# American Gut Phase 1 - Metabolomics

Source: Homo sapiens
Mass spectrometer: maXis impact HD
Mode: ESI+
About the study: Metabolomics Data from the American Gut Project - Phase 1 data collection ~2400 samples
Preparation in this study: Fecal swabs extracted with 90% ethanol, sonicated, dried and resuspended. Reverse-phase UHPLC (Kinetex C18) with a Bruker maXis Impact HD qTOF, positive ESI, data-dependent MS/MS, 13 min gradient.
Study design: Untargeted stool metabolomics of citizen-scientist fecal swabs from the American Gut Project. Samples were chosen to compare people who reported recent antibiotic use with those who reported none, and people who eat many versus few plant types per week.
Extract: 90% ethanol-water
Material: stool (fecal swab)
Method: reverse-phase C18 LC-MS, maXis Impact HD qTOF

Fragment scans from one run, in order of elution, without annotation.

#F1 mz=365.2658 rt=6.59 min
86.0960 4
116.9652 3
142.9449 2
177.9877 2
181.1553 2
195.1189 2
211.1346 2
226.1227 2
305.1552 2
320.2687 1
346.2524 2
347.2637 2
347.3101 2
347.3491 2
348.3197 1
349.3249 2
350.3387 2
362.2654 2
363.2495 4
365.2665 100

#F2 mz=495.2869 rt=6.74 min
107.0830 3
109.0996 3
123.1133 4
128.1531 3
131.0693 3
137.1280 3
140.1420 4
151.1010 3
163.1514 5
177.1581 3
203.0711 4
213.1622 4
214.0849 5
221.1510 6
251.0461 4
256.1767 3
287.1501 3
309.2738 3
313.2041 3
339.1227 5
367.3117 3
369.1351 4
375.2506 20
376.2535 9
405.2759 4
433.2747 4
435.2747 22
435.3987 3
455.7863 3
492.2993 5
493.1608 3
493.2810 5
493.3119 14
493.3585 3
493.4158 4
495.2940 100

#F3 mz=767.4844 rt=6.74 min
123.9279 8
135.0815 8
187.1552 8
189.1636 14
257.1060 7
294.3197 10
303.2294 79
304.2309 10
321.2393 25
389.3562 8
462.1506 7
465.3020 11
466.2845 11
466.3284 43
467.2561 7
467.3401 10
468.2651 10
469.2370 29
470.2467 16
471.2662 9
472.2458 9
525.3179 9
529.3613 7
564.3143 10
585.3578 9
645.3813 9
705.3837 26
706.3889 12
719.2222 9
719.3853 7
763.4673 10
763.7473 7
764.5214 8
765.4040 100
765.5089 11
767.4734 20

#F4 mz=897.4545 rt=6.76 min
121.1051 6
147.1153 5
184.1231 5
185.0944 6
256.0469 4
267.2123 9
333.2523 5
361.1788 4
457.3241 5
476.0914 5
477.2985 5
537.3196 14
538.3280 8
575.3608 5
581.3343 5
598.3438 5
657.3651 8
658.3522 5
660.3658 5
715.3979 5
717.3741 9
719.3944 5
728.1273 6
775.4291 6
777.4211 10
817.4626 5
835.4537 12
837.4374 31
838.4273 19
839.4315 11
846.3751 5
893.5261 6
894.0516 6
895.0189 5
895.4702 47
897.4504 100

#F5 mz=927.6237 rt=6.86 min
87.0453 3
89.0583 4
133.0880 4
177.1128 5
279.1870 3
505.3180 3
505.3492 3
685.3837 3
686.3976 3
745.4091 12
805.4278 4
805.4686 3
865.4586 11
866.4537 6
923.5079 11
923.5793 4
923.6699 11
924.5022 9
924.6732 6
925.3719 3
925.4824 64
927.6245 100

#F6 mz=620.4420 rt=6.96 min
186.9627 2
204.9737 3
212.9168 2
227.9239 4
229.9204 2
232.9228 2
243.9395 3
244.9261 2
245.9351 5
246.9204 4
247.9326 5
248.9186 2
267.9411 3
269.9362 4
274.9297 3
285.9525 3
287.9484 6
289.9421 7
290.9250 4
291.9388 3
309.9518 5
329.9595 3
331.9535 5
333.9492 2
351.9618 5
371.9706 2
393.9700 8
413.9787 6
415.9734 3
455.9880 5
475.9934 7
477.9893 9
540.0052 18
541.0027 3
558.0157 7
620.4427 100

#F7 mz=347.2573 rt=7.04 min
84.0866 5
89.0525 7
95.0866 15
97.1013 7
135.0468 4
149.1076 8
149.1353 6
151.0982 7
189.1687 7
199.1425 7
202.1763 5
282.7427 4
287.1771 5
318.2707 5
321.6921 4
331.2680 7
331.3154 6
345.2386 5
347.2573 100

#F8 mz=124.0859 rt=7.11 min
123.0920 12
124.0387 8
124.0856 100
124.1215 4

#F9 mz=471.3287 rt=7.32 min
113.1320 3
114.0891 3
120.9611 2
168.1040 4
187.1735 2
207.0963 2
216.0976 2
239.8079 3
253.2589 3
286.9470 3
291.2262 3
291.7688 2
297.2549 2
307.1014 2
313.2724 2
323.2334 2
328.2784 2
383.2443 3
392.1041 2
405.2903 2
413.3186 4
414.3323 3
419.2318 3
423.3902 2
423.6599 3
425.2881 2
428.3468 2
450.2545 2
451.2724 2
453.3911 2
456.3687 3
468.3331 2
469.3142 2
469.3838 4
469.4290 3
471.3292 100

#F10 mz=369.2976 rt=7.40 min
86.0610 1
86.0958 7
91.0521 1
104.0684 1
108.0900 1
121.0997 1
137.1160 1
148.1238 1
161.1357 1
181.0973 1
183.1835 1
186.1119 1
201.0918 1
215.1807 1
239.0982 1
243.2095 1
267.2781 1
272.2366 1
277.0927 1
280.3042 1
325.1808 1
350.3415 3
351.2517 1
351.3342 1
352.3047 1
367.3179 1
367.3690 14
369.2971 100

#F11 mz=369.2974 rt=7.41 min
86.0960 2
104.0676 1
108.0848 1
121.1023 1
171.1029 1
277.2148 1
335.9116 1
349.2945 1
350.3016 1
350.3316 1
352.3560 1
367.1679 1
367.2786 1
367.3671 12
369.2973 100

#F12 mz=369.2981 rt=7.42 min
86.0963 4
87.1010 1
94.8668 1
104.0689 1
104.1246 1
111.1174 1
117.0870 1
140.1157 1
350.3383 2
367.3666 14
369.2976 100

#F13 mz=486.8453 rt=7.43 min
89.0590 100
125.1338 26
133.0846 93
135.1128 18
137.1349 20
145.0802 29
155.1017 49
177.1136 62
179.1783 22
185.1348 18
188.1074 52
208.1283 18
209.1255 18
210.1107 32
213.0798 23
221.1418 23
232.1282 32
244.1534 24
305.2259 30
315.2329 18
345.0640 20
351.1896 20
351.6900 22
365.3340 22
373.2082 51
384.7457 24
427.3332 20
437.2222 19
475.8451 25
478.3335 56
478.8346 70
479.8257 23
481.2816 41
482.2808 19
484.4117 20
485.3276 24

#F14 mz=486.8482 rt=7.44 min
89.0588 100
90.0620 16
97.0985 15
131.0673 17
133.0835 48
146.0931 18
155.0973 28
156.0613 17
166.0938 18
177.1123 46
188.0712 16
189.1061 15
210.1053 17
232.1310 48
299.2887 19
312.9716 16
337.2596 17
343.2226 19
373.2139 44
419.2195 21
449.2471 22
457.3248 23
463.2421 15
467.3416 15
478.3305 75
478.8277 68
484.3309 16
486.8479 25

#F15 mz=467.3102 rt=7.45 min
80.0539 5
89.0583 8
108.0849 3
113.1272 2
132.0796 5
133.0885 7
141.1591 3
144.0549 4
166.0887 3
171.1389 2
175.1349 4
177.1101 5
188.0677 7
188.1060 3
205.1014 6
210.1184 4
221.1395 3
230.0366 3
275.8944 3
276.1567 3
291.1914 2
298.6772 3
307.1803 3
335.2268 3
351.1999 4
381.2733 3
405.2906 3
415.2600 4
437.2746 3
464.4475 2
464.8252 2
465.3582 6
465.4246 3
467.3076 100

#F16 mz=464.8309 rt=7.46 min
89.0604 100
90.0607 24
95.0859 27
113.1301 47
117.0842 40
133.0837 75
153.1642 26
157.1229 26
177.1102 55
183.1026 28
188.0990 31
205.1592 27
233.1402 29
251.1921 40
315.2246 34
329.1821 25
334.8187 27
337.2476 25
340.7070 31
351.1994 45
391.3729 27
421.3806 28
445.3910 30
449.3773 24
456.3250 23
456.8218 66
462.3567 25
463.3033 34

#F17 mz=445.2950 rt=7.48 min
89.0581 5
98.9799 4
99.1187 6
133.0849 15
146.0927 8
147.1160 5
149.0978 6
155.0875 3
155.1103 8
165.0881 6
177.0964 6
188.1078 6
248.2709 4
256.2322 4
263.2321 6
271.2386 8
289.2481 5
290.2529 5
338.7843 4
340.7073 4
345.1398 4
361.2561 5
391.0458 4
400.2653 4
401.3544 5
403.3527 5
427.3577 6
429.3315 4
434.2206 6
442.3853 4
443.2658 4
443.3125 11
443.3894 4
445.2957 100

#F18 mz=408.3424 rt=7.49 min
154.1224 100
155.1264 12
168.0142 6
172.1311 8
199.1217 4
289.2442 4
385.2151 4
406.3276 6
408.3454 22

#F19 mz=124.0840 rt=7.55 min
81.0685 3
84.0536 3
107.0595 2
113.9504 3
124.0859 100

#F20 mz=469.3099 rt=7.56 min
85.1033 70
86.1055 44
97.1016 54
107.0834 51
109.1070 63
111.1134 44
121.0132 60
124.0808 42
146.0600 68
155.1175 54
160.0894 47
186.0959 39
186.9315 40
188.1416 58
190.1281 51
215.2493 37
223.1591 58
245.1510 70
269.9972 54
281.1212 37
284.8232 40
285.2738 40
289.3006 68
321.2811 53
334.0975 49
369.7338 49
393.0060 39
405.3769 46
407.2479 56
409.2750 42
411.0333 39
449.3922 58
451.3340 40
466.3330 37
466.5286 100
467.5337 63

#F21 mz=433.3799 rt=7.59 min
85.0262 15
98.9834 100
99.1186 17
109.1000 17
132.0914 17
135.0669 11
145.0421 13
147.0737 17
193.2052 17
200.0120 13
236.1741 13
243.0913 12
245.1712 14
283.2682 13
327.7751 16
347.7776 14
358.1630 17
362.1497 13
369.3194 26
399.3207 10
415.3122 12
415.3605 11
418.2388 16
431.3613 9

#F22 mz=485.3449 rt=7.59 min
83.0847 2
101.0707 4
107.0878 3
110.0645 2
121.0958 3
122.1057 3
133.0760 3
153.0039 1
165.1601 2
168.0764 2
175.1232 3
185.1232 3
201.1198 2
203.1216 4
207.0967 2
229.2061 2
272.2679 3
325.1592 3
325.6748 2
336.3253 3
357.2515 2
361.1423 2
362.1909 2
384.3693 2
397.1857 2
404.0969 3
405.4579 2
427.3391 3
427.4051 2
482.3999 2
483.3834 4
483.4281 2
485.3464 100

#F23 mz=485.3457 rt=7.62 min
85.1044 7
95.0836 7
106.0826 6
134.0942 5
145.1217 4
156.0645 4
162.0269 5
167.0892 5
172.9745 5
185.1359 4
194.0966 6
203.1261 12
233.1175 5
281.1963 6
315.1953 4
328.2707 5
331.1745 4
336.3295 5
337.2739 6
338.1072 6
358.2173 5
387.2306 8
442.1871 6
450.4040 5
483.4367 6
485.3438 100

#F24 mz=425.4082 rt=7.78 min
86.0579 10
86.0935 7
117.0893 12
126.0925 8
132.1051 5
142.0987 6
142.1249 17
149.0253 8
154.1167 7
155.1263 10
159.1474 38
160.1473 12
167.1046 8
175.1373 11
201.1655 7
205.1171 6
225.1269 6
235.1353 7
264.2704 6
279.1649 7
285.8062 6
288.9346 7
309.2747 8
315.2791 7
317.1179 10
347.1556 7
352.3658 14
369.3392 10
379.1900 8
383.2465 8
389.2108 6
400.1913 11
408.3746 12
423.3199 8
423.3554 12
425.4124 100

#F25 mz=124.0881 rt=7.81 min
123.0685 2
123.0885 13
123.9148 2
124.0858 100
124.1195 2

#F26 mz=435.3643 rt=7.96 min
89.0582 7
98.9837 100
103.0506 8
116.9939 6
123.0928 7
147.1170 4
151.1115 5
153.9992 4
154.1232 79
155.1289 4
172.1327 4
179.0004 11
182.9780 5
185.1000 9
195.1219 7
210.9868 6
214.9862 4
222.2208 8
242.0856 5
267.1620 4
280.0948 5
296.2246 6
299.2638 4
337.2152 7
358.0672 7
369.1783 6
372.2008 7
374.1819 4
392.1923 7
400.3395 5
401.1939 6
417.3433 4
433.2950 13
433.3450 6
433.4077 6
435.3668 6

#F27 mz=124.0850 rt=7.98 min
83.0594 1
108.7630 2
124.0859 100

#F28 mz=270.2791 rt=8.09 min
83.0840 6
84.0808 6
97.1017 7
109.1018 7
202.0680 4
225.0564 5
225.2727 8
251.1595 6
270.2757 100

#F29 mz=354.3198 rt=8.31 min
77.0054 23
85.1000 9
95.0162 21
101.0357 11
113.0621 11
113.0763 17
113.1309 12
117.0733 17
118.0676 11
128.1052 9
131.0902 19
139.1134 12
141.1080 16
147.0879 29
153.1304 10
175.1146 11
207.0952 8
217.1292 12
237.2160 9
251.0182 13
255.1944 8
269.2182 13
271.3120 8
293.2654 8
296.1940 8
312.2937 7
313.2943 100
314.2959 20
315.2916 7
321.3155 7
331.3018 100
332.3049 31
340.1741 14
349.3103 23
350.3165 16
352.3654 32

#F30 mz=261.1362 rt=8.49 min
199.1932 100
220.1153 89
259.1250 94

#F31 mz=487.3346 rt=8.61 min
85.0643 7
117.0953 6
118.0893 6
166.0851 6
167.0951 10
218.0743 6
227.0764 7
234.9279 6
240.0857 8
263.0862 39
266.0747 6
280.1263 8
319.1447 11
320.1530 12
361.3438 5
375.2083 86
376.2046 13
378.2175 8
391.4432 5
394.3188 6
404.1069 9
431.2733 22
432.2794 18
448.0546 13
466.4781 6
467.4102 5
484.2803 5
485.3577 14
487.3360 100

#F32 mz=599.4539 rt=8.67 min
86.0607 4
87.0442 3
95.0840 3
107.0813 3
117.0891 5
130.0885 3
131.0705 3
151.1167 3
157.0983 4
157.1249 3
167.1273 3
173.1131 8
173.1519 3
177.0834 3
185.1353 3
197.0595 3
233.1704 5
251.1537 4
274.9706 3
280.2289 7
295.2593 3
296.1682 3
297.2462 3
297.7248 6
303.2371 4
313.1375 3
315.2543 4
321.1990 3
322.2415 5
399.2379 3
429.7295 4
579.4395 4
583.4766 3
597.4498 8
597.5929 3
599.4562 100

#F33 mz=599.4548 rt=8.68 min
79.9786 2
81.0334 3
83.0804 2
86.0586 2
98.1063 2
109.0637 2
117.0938 4
131.0334 2
163.1507 2
173.1512 2
174.1152 2
175.1373 3
185.1387 3
189.1593 2
202.1680 2
214.1565 4
226.1180 2
243.1793 2
264.2357 2
279.2278 2
280.2984 2
281.2186 2
284.2023 1
297.2484 3
301.2252 3
309.2175 2
321.2372 4
322.2417 1
344.7364 1
371.1736 2
388.2842 2
393.2351 2
401.3132 2
513.1331 2
597.4086 2
599.4532 100

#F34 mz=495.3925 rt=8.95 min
90.9646 4
98.9837 100
100.9903 5
137.0046 5
154.1220 7
155.1257 7
254.0563 5
267.1675 14
268.1798 8
435.2641 9
435.3573 16
435.4276 5
457.3511 6
458.3434 6

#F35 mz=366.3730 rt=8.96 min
95.0863 10
97.0955 6
100.0736 7
103.1239 7
109.1012 8
114.0896 10
125.1313 7
128.1056 6
144.1389 7
147.1133 5
183.1816 16
193.1059 8
211.1491 5
219.2046 9
226.2147 7
233.1127 5
243.1331 10
254.2510 13
282.2773 7
304.1337 6
310.1202 7
319.6639 12
324.3192 5
331.3326 9
331.3600 9
337.8885 7
349.2107 7
349.3214 14
349.3423 20
350.3341 9
364.3622 11
366.3746 100

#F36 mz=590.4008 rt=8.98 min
97.0634 12
117.0898 33
138.1008 13
157.1098 19
175.1317 14
176.1303 8
179.1163 10
189.0258 9
199.1345 16
225.0649 10
244.1617 11
255.1533 8
266.1779 10
286.8636 14
305.2339 9
309.3327 22
310.2728 10
310.3116 33
327.3382 20
366.2671 8
409.2726 8
443.2900 8
448.2954 10
458.3141 11
516.3219 9
565.3277 15
583.0510 12
586.2964 13
587.5473 10
588.3906 11
590.3989 100

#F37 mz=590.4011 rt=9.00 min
81.0668 5
87.0414 6
97.0990 5
101.0952 7
117.0894 32
140.1412 7
187.1794 7
193.0050 6
193.1249 7
208.2032 7
228.1355 10
233.1769 6
267.8475 6
272.1115 6
275.2082 6
277.1749 7
280.2197 7
302.2076 11
310.3099 46
311.2994 9
327.3374 5
348.2176 6
399.2739 8
531.1442 6
531.3492 5
559.2706 5
587.4822 9
587.7435 7
588.3275 10
588.5785 11
590.4026 100

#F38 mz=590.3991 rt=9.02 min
82.0324 4
87.0436 6
103.0719 5
115.0752 6
117.0905 8
123.1155 4
137.1060 6
153.1345 4
156.1052 5
168.0390 3
175.1361 4
186.1233 8
205.1355 7
215.1439 5
228.8380 5
235.1638 4
244.1652 7
274.1412 4
291.2168 3
302.2087 9
310.3083 13
335.2317 3
337.2316 3
366.2615 3
380.2408 4
424.3228 4
429.2854 4
563.3845 4
572.4631 4
587.5162 4
587.5464 6
588.3897 9
590.4015 100

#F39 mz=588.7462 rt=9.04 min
81.0308 100
84.0886 35
117.0914 63
175.1301 54
191.1004 33
202.8822 34
204.0853 35
215.1399 38
233.1741 53
244.1653 32
267.1767 52
267.8435 40
304.3164 34
309.3259 51
311.1853 38
313.1948 47
332.2294 37
344.2570 35
371.2374 53
496.3228 35
539.1231 40
546.3442 41
548.3845 38
553.8664 33
567.5535 59
568.4918 29
569.5292 48
585.2831 34
585.4891 44
585.5161 71
586.4798 40

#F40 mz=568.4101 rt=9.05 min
87.0454 19
115.1123 7
117.0902 31
138.1016 8
146.1108 38
153.1592 10
175.1322 48
176.1325 9
180.1507 8
204.1566 18
211.1520 10
233.1758 13
262.2486 7
265.2673 17
267.1305 8
267.1661 10
271.1277 8
281.2939 10
282.2754 64
283.2780 23
285.1516 10
291.2246 9
293.2289 10
300.3127 13
309.3246 16
310.3098 100
311.3139 38
312.3187 18
327.3384 25
367.2386 8
440.3488 8
465.3334 7
531.4985 9
565.5626 34
566.1586 10
566.5676 77
